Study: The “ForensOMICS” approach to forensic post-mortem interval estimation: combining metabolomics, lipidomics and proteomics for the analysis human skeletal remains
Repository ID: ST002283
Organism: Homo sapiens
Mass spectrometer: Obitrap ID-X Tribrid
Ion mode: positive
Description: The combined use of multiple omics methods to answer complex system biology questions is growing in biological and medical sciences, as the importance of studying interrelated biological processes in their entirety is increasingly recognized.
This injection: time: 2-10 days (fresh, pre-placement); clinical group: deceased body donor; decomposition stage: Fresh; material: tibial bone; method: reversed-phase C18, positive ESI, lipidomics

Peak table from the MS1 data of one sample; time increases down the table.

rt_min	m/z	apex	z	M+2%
10.08	913.7489	1.4e6	-	-
10.08	800.0610	1.2e6	-	-
10.08	624.4578	7.0e5	-	-
10.08	432.2823	5.6e5	-	-
10.09	682.5997	1.3e6	-	-
10.09	734.6314	1.2e6	-	-
10.12	918.8065	1.4e6	-	-
10.12	527.9060	6.7e5	-	-
10.12	832.6370	5.3e5	-	-
10.13	866.7463	3.5e6	1	-
10.13	624.6304	6.7e5	-	-
10.13	735.6350	6.2e5	-	-
10.14	818.6948	9.2e5	1	-
10.15	844.0873	6.4e5	-	-
10.16	817.6936	1.5e6	-	-
10.16	987.8443	6.7e5	1	-
10.16	577.7463	5.9e5	3	-
10.16	580.4305	5.6e5	-	-
10.18	954.8321	1.4e6	-	-
10.18	812.6985	1.1e6	1	-
10.18	919.7362	1.1e6	-	-
10.18	1022.8872	1.0e6	-	-
10.18	868.7554	8.7e5	-	-
10.18	901.7821	7.5e5	-	-
10.18	990.8382	6.7e5	-	-
10.18	1007.8334	6.4e5	-	-
10.18	760.6474	6.4e5	-	-
10.18	749.0411	6.1e5	-	-
10.18	844.5892	5.5e5	-	-
10.20	893.7211	1.4e6	-	-
10.20	620.6347	9.2e5	-	-
10.20	647.4608	8.8e5	1	-
10.20	839.7164	5.2e5	-	-
10.21	618.6204	2.6e6	1	-
10.23	946.8091	2.8e6	1	-
10.23	850.7515	1.5e6	1	-
10.23	891.7052	8.6e5	-	-
10.23	981.8550	6.1e5	-	-
10.26	968.8126	9.7e5	-	-
10.26	696.6160	6.6e5	1	-
